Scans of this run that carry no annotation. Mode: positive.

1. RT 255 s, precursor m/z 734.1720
328.059 48
344.053 121
359.076 999
360.080 135

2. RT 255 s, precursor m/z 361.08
286.042 59
300.058 74
301.065 59
302.037 46
314.037 160
315.040 49
316.053 52
327.045 45
328.055 53
329.061 556
330.032 195
330.065 151
331.035 63
344.050 134
345.056 999
346.058 323
347.061 28
361.081 250

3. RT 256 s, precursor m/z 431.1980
119.060 23
195.092 102
220.087 999
221.090 88
237.113 210
238.116 23
313.145 517
314.147 77
431.198 838

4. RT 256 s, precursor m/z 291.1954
55.055 166
57.034 212
67.055 210
79.055 242
81.070 351
93.070 234
95.050 198
95.086 148
105.070 159
107.086 222
109.065 495
117.070 154
119.086 245
131.085 203
135.080 999
145.101 190
147.080 180
149.096 153

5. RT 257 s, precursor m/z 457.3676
95.086 240
107.086 123
109.101 188
119.086 127
121.101 182
123.117 77
133.101 128
135.117 234
147.117 101
161.133 93
163.148 179
175.148 78
189.164 367
191.179 528
203.179 999
204.182 121
205.195 82
249.185 126

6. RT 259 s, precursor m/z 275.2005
67.055 295
79.055 313
81.070 383
88.076 362
91.055 471
93.070 379
95.086 269
105.070 768
106.086 341
107.085 400
119.086 699
131.085 275
133.101 951
145.101 303
147.117 766
149.096 401
256.263 263
275.200 999

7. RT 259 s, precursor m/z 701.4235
52.923 9
83.011 102
203.053 15
533.801 10
578.861 11
611.392 230
612.397 51
641.304 21
641.402 391
642.408 81
687.303 11
701.422 999

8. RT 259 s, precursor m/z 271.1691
57.034 48
64.095 47
79.055 55
81.070 65
93.070 41
117.070 57
119.086 47
135.080 75
145.101 44
159.080 999
160.083 85
173.096 89
185.096 108
197.096 41
211.112 57
215.143 56
253.158 54
271.169 687

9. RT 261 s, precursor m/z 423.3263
81.070 415
95.086 866
105.070 921
107.086 486
109.101 681
119.086 749
121.101 582
133.101 461
135.117 415
145.101 471
159.117 856
161.132 437
173.132 666
175.148 581
187.148 999
189.163 404
191.179 411
201.164 362

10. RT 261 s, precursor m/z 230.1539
57.071 133
91.054 68
106.065 191
129.070 115
131.085 114
139.099 43
157.065 999
158.068 93
162.127 127
174.091 181
175.039 21
230.154 498

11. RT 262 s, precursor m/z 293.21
55.055 397
63.967 515
67.055 597
81.070 836
83.086 413
93.070 626
95.049 999
95.086 484
105.070 474
107.086 895
119.086 469
125.096 435
131.085 451
133.101 409
147.117 485
149.096 628
163.111 456
275.200 508

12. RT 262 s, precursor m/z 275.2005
63.940 205
67.055 247
69.070 218
81.070 303
91.055 339
93.070 263
95.086 289
105.070 681
107.086 259
119.086 704
131.085 269
133.101 795
145.101 330
147.117 935
159.117 337
161.132 219
185.132 173
275.200 999

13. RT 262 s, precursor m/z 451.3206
81.070 400
93.070 303
95.086 999
107.086 452
109.101 651
119.085 568
121.101 654
131.049 320
133.101 258
135.117 384
149.132 270
161.132 319
163.148 499
187.148 250
189.164 254
191.179 326
215.143 267
245.116 551

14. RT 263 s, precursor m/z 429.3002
81.070 555
95.086 721
107.086 489
109.101 789
119.086 415
121.101 424
123.117 772
127.075 671
133.101 999
147.116 523
151.112 573
159.117 413
173.132 407
179.143 536
199.148 515
393.279 578
411.289 666
429.303 568

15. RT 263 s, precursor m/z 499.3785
95.086 833
107.086 565
109.101 815
119.086 596
121.101 553
133.101 519
135.117 635
147.117 480
161.132 479
171.117 560
173.132 488
175.148 434
189.164 524
199.148 855
201.164 480
203.179 386
213.164 999
421.346 467

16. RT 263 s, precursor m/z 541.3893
95.086 361
107.086 304
109.101 273
119.086 278
121.101 252
133.101 279
135.117 359
147.117 250
157.101 292
159.117 244
171.117 309
175.148 225
189.164 392
199.148 596
201.163 502
213.164 721
215.179 222
421.346 999

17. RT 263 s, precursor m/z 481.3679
81.070 463
95.086 999
107.086 636
109.101 725
119.086 643
121.101 568
133.101 405
135.117 712
147.117 430
157.101 389
159.117 377
171.117 484
189.164 606
191.179 556
199.148 518
201.163 558
213.164 786
421.347 498

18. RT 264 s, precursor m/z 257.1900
95.086 222
107.086 212
119.086 253
121.101 999
135.080 224
145.101 400
157.101 434
159.117 478
171.117 257
173.132 677
183.117 278
185.132 290
197.132 252
199.148 629
213.164 252
215.179 229
239.179 299
257.190 952

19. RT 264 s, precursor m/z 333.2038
55.055 38
81.071 39
93.071 36
95.086 42
107.086 37
121.101 32
135.117 36
159.024 46
159.118 29
171.023 38
186.799 26
189.035 32
197.135 33
225.033 46
247.039 64
333.204 999

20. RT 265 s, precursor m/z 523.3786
81.070 469
95.086 999
109.101 509
119.086 428
121.101 392
135.117 487
137.133 313
149.132 338
157.101 497
159.117 303
171.117 517
189.164 476
199.148 723
201.164 664
211.148 317
213.164 874
265.195 362
403.336 498

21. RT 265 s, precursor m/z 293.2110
55.055 494
67.055 442
79.055 369
81.070 526
83.086 307
91.055 253
93.070 400
95.049 999
95.086 357
97.101 269
105.070 322
107.049 363
107.086 506
109.101 246
119.086 280
137.096 258
149.096 587
163.111 376

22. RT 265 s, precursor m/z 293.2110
55.055 486
63.969 261
67.055 337
79.055 428
81.070 523
83.086 309
93.070 357
95.049 999
95.086 333
105.070 257
107.049 375
107.086 466
119.086 285
121.101 296
133.101 257
149.096 643
163.112 485
275.200 282

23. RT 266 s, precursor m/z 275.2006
67.055 328
79.055 293
81.070 474
91.055 433
93.070 362
95.086 302
105.070 652
107.086 428
119.086 669
121.101 282
131.085 341
133.101 739
145.101 341
147.117 682
149.096 241
159.117 329
173.132 293
275.200 999

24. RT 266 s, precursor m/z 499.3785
95.086 987
107.086 684
109.101 795
119.086 614
121.101 670
133.101 539
135.117 759
147.117 581
157.101 551
159.117 430
171.116 557
173.132 481
175.148 498
189.164 663
199.148 822
201.163 489
213.164 999
421.346 725

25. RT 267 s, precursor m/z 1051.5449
249.112 12
329.085 14
389.103 22
407.116 22
449.127 25
551.161 17
569.169 232
570.174 24
829.474 6
889.490 31
890.495 6
991.520 56
992.526 17
1051.544 999

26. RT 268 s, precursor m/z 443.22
81.070 39
83.086 31
93.070 31
95.086 35
107.085 38
133.101 30
135.117 38
165.089 28
241.066 27
295.151 405
296.154 50
309.167 40
325.160 37
335.182 30
389.227 43
402.160 26
407.240 999
408.241 168

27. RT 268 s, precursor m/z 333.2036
69.070 60
95.086 106
109.102 66
165.091 102
261.971 66
333.203 999

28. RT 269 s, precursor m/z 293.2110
55.055 541
67.055 720
79.055 627
81.070 962
93.070 999
95.050 909
95.086 889
105.070 639
107.086 929
109.101 601
119.086 709
133.101 688
137.096 581
147.116 605
149.096 793
151.112 819
219.174 922
275.200 974

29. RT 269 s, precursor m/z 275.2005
55.055 189
67.055 174
69.070 189
81.070 260
83.086 202
91.055 298
93.070 216
95.086 234
105.070 665
107.086 231
119.086 764
131.085 216
133.101 723
145.101 305
147.117 815
159.117 339
161.132 258
275.200 999

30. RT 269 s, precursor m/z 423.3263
81.070 339
95.086 702
105.070 651
107.086 353
109.101 589
119.086 580
121.101 505
133.101 410
135.117 364
145.101 548
159.117 960
161.132 353
173.132 615
175.148 504
187.148 999
189.164 396
201.164 368
215.179 325

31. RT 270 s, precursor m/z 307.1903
55.055 125
57.034 201
67.055 122
81.070 171
83.050 693
91.054 102
93.070 134
95.086 131
105.070 84
107.049 78
107.086 91
111.044 999
119.086 94
133.101 96
135.080 75
147.080 104
177.128 82
205.159 83

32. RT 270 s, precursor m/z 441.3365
81.070 321
95.086 651
105.070 754
107.086 360
109.101 475
119.086 573
121.101 472
133.101 458
135.117 354
147.117 336
159.117 390
161.132 399
173.132 661
175.148 522
187.148 999
189.164 576
191.179 395
203.179 326

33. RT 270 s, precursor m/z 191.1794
55.055 63
69.070 226
79.055 47
81.070 122
83.086 165
93.070 191
95.086 693
97.102 103
107.086 404
109.101 397
121.101 787
122.104 54
123.117 72
133.101 45
135.117 708
136.120 45
149.132 229
191.179 999

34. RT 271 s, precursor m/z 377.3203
81.070 454
95.086 418
107.086 205
109.101 166
119.086 350
121.101 155
133.101 149
135.117 390
145.101 405
149.132 287
159.117 999
163.148 194
171.117 153
173.132 148
187.148 443
201.164 141
213.164 631
227.179 151

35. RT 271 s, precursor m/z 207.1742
81.070 100
93.070 126
95.086 193
105.070 121
107.086 341
109.101 106
115.964 124
119.086 245
133.101 389
135.117 999
147.117 281
149.132 98
151.112 155
161.132 91
163.148 117
189.164 774
190.167 94
207.174 355

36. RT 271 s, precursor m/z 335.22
60.045 15
81.070 28
92.941 16
93.070 36
105.070 24
117.058 18
121.101 22
133.101 31
137.096 23
145.101 18
147.116 16
161.132 25
187.148 22
219.979 18
335.219 999

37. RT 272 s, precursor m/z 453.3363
81.070 451
95.086 900
107.086 788
109.101 596
119.086 792
121.101 697
133.101 646
135.117 415
145.101 488
147.117 430
159.117 776
161.132 451
173.132 443
175.148 475
187.148 671
189.164 890
201.164 999
213.165 413

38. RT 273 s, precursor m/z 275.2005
55.055 187
67.055 234
69.070 214
79.055 215
81.070 385
91.055 364
93.070 276
95.086 307
105.070 759
107.086 318
119.086 725
131.085 230
133.101 906
145.101 309
147.117 851
159.117 305
161.132 255
275.200 999

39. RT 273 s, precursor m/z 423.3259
95.086 670
105.070 580
107.086 332
109.101 488
119.086 639
121.101 431
133.101 384
135.117 303
145.101 481
147.117 294
159.117 999
161.132 437
173.132 472
175.148 472
187.148 886
189.164 380
191.179 340
215.180 295

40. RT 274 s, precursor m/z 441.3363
81.070 449
95.086 916
105.070 776
109.101 590
119.085 717
121.101 602
123.116 448
133.101 508
135.117 381
147.117 488
161.132 434
163.148 425
173.132 615
175.148 591
187.148 999
189.164 615
191.180 495
203.179 514

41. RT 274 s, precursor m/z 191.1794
55.055 79
69.070 255
81.070 144
83.086 153
93.070 283
95.086 649
97.102 103
105.963 77
107.086 464
109.101 458
121.101 817
123.117 85
131.085 63
133.101 106
135.117 746
149.133 265
173.133 72
191.179 999

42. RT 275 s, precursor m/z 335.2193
69.070 48
75.896 33
81.070 52
82.088 46
83.086 39
93.070 70
107.085 38
109.101 59
163.203 36
171.153 36
229.778 49
331.786 37
335.218 999

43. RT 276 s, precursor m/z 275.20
55.055 236
67.055 200
69.070 277
81.070 316
91.055 340
93.070 296
95.086 320
105.070 711
107.086 358
119.086 579
121.101 202
131.085 205
133.101 999
145.101 354
147.117 743
159.117 286
161.132 192
275.200 828

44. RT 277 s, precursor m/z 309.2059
57.034 130
67.055 84
79.055 35
81.070 54
85.029 88
85.065 208
93.070 47
95.049 224
95.086 36
107.086 40
109.065 161
113.060 999
114.063 44
131.086 49
135.080 152
145.101 37
147.044 152
249.146 45

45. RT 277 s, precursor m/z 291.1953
55.019 86
57.034 166
67.055 93
79.055 121
81.070 111
91.055 84
93.070 117
95.086 70
105.070 67
107.086 172
109.065 457
117.070 80
131.085 118
135.080 999
145.101 99
149.096 85
161.096 87
217.158 81

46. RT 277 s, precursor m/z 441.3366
81.070 377
95.086 999
105.070 324
107.086 536
109.101 622
119.086 593
121.101 592
133.101 419
135.117 384
147.117 342
159.117 301
161.132 504
163.148 376
173.132 380
175.148 378
187.148 668
189.164 453
191.179 576

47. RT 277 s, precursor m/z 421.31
95.086 960
105.070 456
107.086 526
109.101 737
119.086 679
121.101 584
131.085 421
133.101 450
145.101 679
147.117 428
159.117 999
161.132 486
173.132 570
175.148 421
185.132 521
187.148 680
189.164 534
213.164 569

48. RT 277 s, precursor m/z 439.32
95.086 511
105.070 260
107.086 543
109.101 340
119.086 379
121.101 382
133.101 242
135.117 328
147.117 258
159.117 312
161.132 705
173.132 379
179.143 999
185.132 292
187.148 315
189.164 370
191.179 275
203.179 360

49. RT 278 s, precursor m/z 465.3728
81.070 411
95.086 853
105.070 368
107.086 472
109.101 528
119.086 502
121.101 532
133.101 329
135.117 422
145.101 555
159.117 612
173.132 490
189.164 465
191.179 400
201.164 585
203.180 400
215.179 999
405.351 397

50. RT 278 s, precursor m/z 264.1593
57.071 165
93.034 35
95.049 229
111.044 120
123.044 994
124.048 56
148.039 20
149.023 238
166.050 999
167.053 69
264.159 141

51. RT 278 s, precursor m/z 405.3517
81.070 356
95.086 775
107.086 431
109.101 467
119.086 293
121.101 411
135.117 424
137.132 290
149.132 284
159.117 362
161.132 310
173.132 311
187.148 555
189.164 309
201.164 730
213.163 373
215.179 582
405.351 999

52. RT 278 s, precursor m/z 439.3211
81.070 386
95.086 714
105.070 473
107.086 742
109.101 522
119.086 649
121.101 608
133.101 428
147.117 362
159.117 461
161.132 883
173.132 548
175.148 365
179.143 999
187.148 547
189.164 464
191.179 325
203.179 322

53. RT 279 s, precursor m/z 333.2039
93.070 55
95.085 53
96.016 40
119.086 66
121.101 56
159.117 48
245.968 43
333.203 999

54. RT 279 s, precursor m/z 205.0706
57.034 93
61.029 128
69.034 743
71.050 68
81.034 473
84.960 100
85.029 999
95.086 85
97.029 540
99.044 185
107.086 104
109.029 329
113.964 260
127.039 375
131.974 99
145.101 66
163.111 86
187.148 70

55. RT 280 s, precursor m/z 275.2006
67.055 271
79.055 229
81.070 398
91.055 451
93.070 333
95.086 331
105.070 818
107.086 399
119.086 782
121.101 348
131.086 331
133.101 912
145.101 374
147.117 744
149.096 230
159.117 390
173.132 428
275.200 999

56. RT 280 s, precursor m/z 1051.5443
389.105 31
407.116 36
449.126 31
551.160 13
569.168 317
570.171 37
889.490 38
890.497 10
991.524 11
1051.544 999

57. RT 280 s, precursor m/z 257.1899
95.086 235
107.086 185
119.086 230
121.101 999
135.080 267
143.085 213
145.101 281
157.101 308
159.117 212
171.117 215
173.132 289
183.117 179
197.133 152
199.148 515
213.163 162
239.070 231
239.179 203
257.190 724

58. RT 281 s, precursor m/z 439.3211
81.070 237
95.086 491
105.070 181
107.086 343
109.101 368
119.086 348
121.101 379
123.117 197
133.101 327
135.117 480
147.117 320
149.132 218
161.132 270
175.148 219
187.148 299
189.163 626
191.179 465
203.179 999

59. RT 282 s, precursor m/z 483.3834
95.086 621
107.086 408
109.101 459
119.086 388
121.101 430
133.101 365
135.117 375
147.117 297
159.117 378
173.132 325
175.148 269
187.148 350
189.163 402
191.179 276
201.163 681
203.179 436
215.179 999
255.210 274

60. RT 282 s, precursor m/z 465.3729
81.070 631
95.086 999
105.070 438
107.086 551
109.101 535
119.086 409
121.101 450
135.117 450
145.101 489
147.117 376
159.117 613
161.132 438
173.132 453
187.148 452
189.163 505
201.163 700
215.179 825
405.351 410

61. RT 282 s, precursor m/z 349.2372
57.034 502
67.055 664
69.070 626
81.070 892
91.055 483
93.070 899
95.086 780
105.070 727
107.086 710
119.086 688
121.065 501
121.101 569
131.085 654
133.101 999
145.101 593
147.117 604
159.117 454
275.200 934

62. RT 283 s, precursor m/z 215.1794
69.070 94
81.070 57
93.070 60
95.086 109
105.070 102
107.086 107
109.101 80
117.070 71
119.086 113
121.101 85
131.086 151
133.101 58
145.101 388
147.117 44
159.117 438
173.132 271
187.148 109
215.179 999

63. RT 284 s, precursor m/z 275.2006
55.055 211
67.055 278
69.071 229
79.055 219
81.070 409
91.055 458
93.070 373
95.086 336
105.070 766
107.086 334
119.086 766
121.102 216
131.086 290
133.101 999
145.101 300
147.117 631
159.117 254
275.201 891

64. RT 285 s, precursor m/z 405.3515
81.070 462
95.086 999
107.086 541
109.101 612
121.101 548
123.117 369
135.117 463
145.101 365
149.132 375
159.117 553
161.132 476
173.132 448
187.148 696
189.164 382
201.164 997
213.164 490
215.179 752
405.351 945

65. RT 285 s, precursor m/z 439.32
95.086 465
105.070 283
107.086 278
109.101 415
119.086 393
121.101 280
123.117 188
133.101 370
135.117 344
147.117 334
159.117 211
161.132 248
173.132 357
175.148 269
187.148 272
189.164 641
191.179 348
203.179 999

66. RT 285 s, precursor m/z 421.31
81.070 331
95.086 963
105.070 775
107.086 390
109.101 999
119.086 751
121.101 564
131.086 352
133.101 761
135.117 263
145.101 310
147.117 640
159.117 422
161.132 452
173.132 900
175.148 444
187.148 383
203.179 445

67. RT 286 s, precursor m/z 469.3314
95.086 999
107.086 530
109.101 813
119.086 702
121.101 866
133.101 443
135.117 413
147.117 399
159.117 402
161.132 760
163.148 400
173.132 632
187.148 906
189.164 453
191.179 519
203.180 366
219.138 361
233.153 392

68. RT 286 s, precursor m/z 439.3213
95.086 796
105.070 634
107.086 385
109.101 712
119.086 734
121.101 368
123.117 320
133.101 592
135.117 439
147.117 520
159.116 406
161.132 328
173.132 719
175.148 446
187.148 370
189.164 787
191.180 437
203.179 999

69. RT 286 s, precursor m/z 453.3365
69.070 387
95.086 672
105.070 386
107.086 795
109.101 508
119.086 786
121.101 908
133.101 964
135.117 492
145.101 511
147.117 846
159.117 481
173.133 516
175.148 680
187.148 644
199.148 999
201.164 461
217.159 584

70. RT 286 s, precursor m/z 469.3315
95.086 999
107.086 607
109.101 853
119.086 700
121.101 947
133.101 481
135.117 479
147.117 428
159.117 345
161.132 736
163.148 371
173.132 611
175.148 385
187.148 808
189.164 342
191.179 362
219.138 320
233.153 384

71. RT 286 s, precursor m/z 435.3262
95.086 517
107.086 529
109.101 400
119.086 617
121.101 622
133.101 651
145.101 388
147.117 391
157.101 463
159.117 417
171.117 418
173.132 450
175.148 452
187.148 432
199.148 851
201.163 488
213.164 733
435.326 999

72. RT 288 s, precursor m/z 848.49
215.180 5
247.039 51
289.051 16
347.095 22
365.105 69
366.110 13
685.427 6
787.456 5
788.466 11
848.484 999

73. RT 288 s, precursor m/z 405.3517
81.070 415
95.086 886
107.086 460
109.102 518
119.086 351
121.101 523
135.117 412
149.133 380
159.117 414
161.133 397
173.132 443
187.148 544
189.164 393
201.164 976
203.179 338
213.164 416
215.179 819
405.352 999

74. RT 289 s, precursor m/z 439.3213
95.086 999
107.086 691
109.101 691
119.086 479
121.101 690
135.117 579
145.101 415
159.117 380
161.133 716
163.148 375
173.132 367
175.148 438
179.143 657
185.132 414
187.148 399
189.163 425
191.179 523
203.179 521

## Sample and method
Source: Euphorbiaceae
Acquired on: Q-Exactive Plus
Preparation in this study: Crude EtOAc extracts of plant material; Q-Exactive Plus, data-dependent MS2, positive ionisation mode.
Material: plant crude extract
Method: Q-Exactive Plus, ddMS2, positive mode
Setting: New Caledonia
Extract: ethyl acetate
Dataset: New Caledonian Euphorbiaceae part1
Accession: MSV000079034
